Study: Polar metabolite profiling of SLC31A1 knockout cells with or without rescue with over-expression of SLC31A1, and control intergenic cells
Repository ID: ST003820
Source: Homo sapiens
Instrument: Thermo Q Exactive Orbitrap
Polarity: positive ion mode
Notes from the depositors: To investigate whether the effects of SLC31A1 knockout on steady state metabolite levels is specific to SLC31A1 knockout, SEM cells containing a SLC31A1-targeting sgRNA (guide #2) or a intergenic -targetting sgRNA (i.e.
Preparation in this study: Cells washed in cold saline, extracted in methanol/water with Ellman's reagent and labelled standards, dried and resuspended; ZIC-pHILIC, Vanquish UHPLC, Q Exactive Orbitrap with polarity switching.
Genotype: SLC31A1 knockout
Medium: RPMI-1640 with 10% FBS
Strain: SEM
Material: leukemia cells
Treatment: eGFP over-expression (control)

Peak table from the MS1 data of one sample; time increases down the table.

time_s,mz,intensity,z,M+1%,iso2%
115,309.227,2.0e6,-,-,-
115,815.695,1.8e6,-,-,-
115,315.177,1.7e6,-,-,-
115,246.145,1.7e6,-,-,-
115,388.212,1.7e6,-,-,-
115,239.127,1.7e6,-,-,-
115,298.151,1.5e6,-,-,-
115,482.324,1.5e6,-,-,-
115,275.128,1.5e6,-,-,-
115,373.183,1.4e6,-,-,-
115,144.102,1.4e6,-,-,-
115,502.293,1.4e6,-,-,-
115,269.138,1.4e6,-,-,-
115,257.124,1.2e6,-,-,-
115,501.115,1.1e6,-,-,-
115,362.204,1.0e6,-,-,-
115,278.094,9.4e5,-,-,-
115,480.309,8.9e5,-,-,-
115,424.027,8.7e5,-,-,-
115,320.170,8.6e5,-,-,-
115,457.216,8.6e5,-,-,-
115,209.153,7.9e5,-,-,-
115,235.154,7.5e5,-,-,-
115,496.304,7.0e5,-,-,-
115,494.325,6.5e5,-,-,-
115,338.108,6.5e5,-,-,-
117,256.191,2.5e6,-,-,-
117,445.215,2.2e6,-,-,-
117,192.138,1.8e6,-,-,-
117,370.183,1.6e6,-,-,-
117,391.194,1.6e6,-,-,-
117,301.163,1.3e6,-,-,-
117,477.242,1.3e6,-,-,-
117,214.119,1.2e6,-,-,-
117,529.249,1.1e6,-,-,-
117,374.203,1.1e6,-,-,-
117,316.161,1.1e6,-,-,-
117,214.180,9.5e5,-,-,-
117,342.177,8.1e5,-,-,-
117,284.222,8.1e5,-,-,-
117,244.129,7.0e5,-,-,-
118,113.060,2.4e6,-,-,-
118,564.359,2.0e6,-,-,-
118,378.988,1.6e6,-,-,-
118,318.177,1.5e6,-,-,-
118,411.174,1.1e6,-,-,-
118,271.151,1.0e6,-,-,-
118,309.177,9.9e5,-,-,-
118,483.206,9.7e5,-,-,-
118,295.211,9.5e5,-,-,-
118,497.222,9.4e5,-,-,-
118,554.326,8.8e5,-,-,-
118,288.289,8.3e5,-,-,-
118,207.159,7.7e5,-,-,-
118,487.099,7.4e5,-,-,-
118,195.099,7.2e5,-,-,-
120,286.151,2.9e6,-,-,-
120,307.161,2.3e6,-,-,-
120,277.150,2.0e6,-,-,-
120,397.158,1.2e6,-,-,-
120,220.133,1.2e6,-,-,-
120,228.134,1.1e6,-,-,-
120,193.159,6.0e5,-,-,-
121,242.125,3.0e6,-,-,-
121,114.037,2.9e6,-,-,-
121,520.333,2.7e6,1,24,-
121,313.125,2.6e6,-,-,-
121,130.086,2.5e6,-,-,-
121,274.217,2.3e6,-,-,-
121,210.149,2.2e6,-,-,-
121,112.076,2.0e6,-,-,-
121,373.062,1.7e6,-,-,-
121,155.081,1.6e6,-,-,-
121,473.084,1.5e6,-,-,-
121,352.133,1.4e6,-,-,-
121,330.152,1.3e6,-,-,-
121,273.119,1.3e6,-,-,-
121,170.125,1.3e6,-,-,-
121,436.252,1.2e6,-,-,-
121,305.146,1.1e6,-,-,-
121,173.092,1.0e6,-,-,-
121,170.123,1.0e6,-,-,-
121,332.167,9.6e5,-,-,-
121,216.196,8.0e5,-,-,-
123,283.115,3.0e6,-,-,-
123,264.217,2.5e6,-,-,-
123,250.063,2.4e6,-,-,-
123,237.169,2.3e6,-,-,-
123,379.194,2.0e6,-,-,-
123,87.092,1.9e6,-,-,-
123,256.126,1.9e6,-,-,-
123,356.014,1.8e6,-,-,-
123,393.209,1.8e6,-,-,-
123,288.217,1.8e6,-,-,-
123,517.249,1.7e6,-,-,-
123,126.103,1.6e6,-,-,-
123,141.102,1.5e6,-,-,-
123,123.080,1.5e6,-,-,-
123,381.209,1.5e6,-,-,-
123,343.295,1.4e6,-,-,-
123,232.129,1.0e6,-,-,-
123,603.282,8.0e5,-,-,-
123,243.145,7.5e5,-,-,-
123,241.170,7.3e5,-,-,-
123,217.107,6.6e5,-,-,-
123,145.061,6.0e5,-,-,-
125,309.127,3.2e6,-,-,-
125,520.509,3.1e6,1,40,-
125,367.147,2.6e6,-,-,-
125,140.107,2.1e6,-,-,-
125,129.066,2.1e6,-,-,-
125,347.168,2.0e6,-,-,-
125,485.223,1.9e6,-,-,-
125,403.191,1.6e6,-,-,-
125,465.242,1.4e6,-,-,-
125,328.159,1.4e6,-,-,-
125,499.224,1.2e6,-,-,-
125,510.300,1.2e6,-,-,-
125,345.152,1.0e6,-,-,-
125,549.274,1.0e6,-,-,-
125,442.215,9.5e5,-,-,-
125,306.177,8.3e5,-,-,-
125,184.133,6.9e5,-,-,-
126,158.081,2.8e6,-,-,-
126,337.137,2.1e6,-,-,-
126,358.183,1.9e6,-,-,-
126,158.092,1.8e6,-,-,-
126,299.132,1.8e6,-,-,-
126,485.207,1.8e6,-,-,-
126,385.158,1.7e6,-,-,-
126,571.256,1.7e6,-,-,-
126,257.136,1.4e6,-,-,-
126,475.225,1.4e6,-,-,-
126,401.175,1.3e6,-,-,-
126,327.381,1.1e6,-,-,-
126,463.226,1.1e6,-,-,-
126,412.192,9.6e5,-,-,-
126,198.185,9.4e5,-,-,-
126,537.274,8.9e5,-,-,-
126,181.170,8.2e5,-,-,-
126,802.595,7.0e5,-,-,-
126,151.073,5.9e5,-,-,-
126,180.102,5.2e5,-,-,-
128,265.150,3.1e6,-,-,-
128,115.050,2.9e6,-,-,-
128,212.164,2.9e6,-,-,-
128,188.103,2.3e6,-,-,-
128,236.047,2.3e6,-,-,-
128,74.060,1.9e6,-,-,-
128,230.125,1.8e6,-,-,-
128,439.180,1.8e6,-,-,-
128,115.087,1.7e6,-,-,-
128,453.195,1.3e6,-,-,-
128,230.175,1.3e6,-,-,-
128,503.232,1.3e6,-,-,-
128,140.045,1.2e6,-,-,-
128,158.118,1.2e6,-,-,-
128,589.282,1.0e6,-,-,-
128,430.216,1.0e6,-,-,-
128,156.138,9.8e5,-,-,-
128,326.157,9.3e5,-,-,-
128,557.256,8.6e5,-,-,-
128,266.223,7.7e5,-,-,-
128,135.102,7.4e5,-,-,-
128,312.141,6.8e5,-,-,-
128,156.102,6.7e5,-,-,-
129,198.099,3.1e6,-,-,-
129,224.078,3.0e6,-,-,-
129,387.173,2.9e6,-,-,-
129,156.077,2.8e6,-,-,-
129,421.216,2.7e6,-,-,-
129,337.183,2.5e6,-,-,-
129,527.230,2.5e6,-,-,-
129,441.196,2.5e6,-,-,-
129,505.248,2.4e6,-,-,-
129,71.060,2.3e6,-,-,-
129,431.199,2.3e6,-,-,-
129,146.092,1.9e6,-,-,-
129,427.096,1.9e6,-,-,-
129,155.118,1.8e6,-,-,-
129,262.151,1.8e6,-,-,-
129,144.077,1.6e6,-,-,-
129,270.131,1.5e6,-,-,-
129,643.288,1.5e6,-,-,-
129,427.180,1.4e6,-,-,-
129,409.169,1.4e6,-,-,-
129,282.131,1.3e6,-,-,-
129,369.150,1.3e6,-,-,-
129,557.239,1.2e6,-,-,-
129,631.289,1.2e6,-,-,-
129,301.125,1.2e6,-,-,-
129,516.009,1.2e6,-,-,-
129,296.110,1.2e6,-,-,-
129,161.092,1.2e6,-,-,-
129,545.257,1.1e6,-,-,-
129,314.157,1.1e6,-,-,-
129,198.149,1.0e6,-,-,-
129,419.200,9.7e5,-,-,-
129,346.183,9.6e5,-,-,-
129,387.139,9.3e5,-,-,-
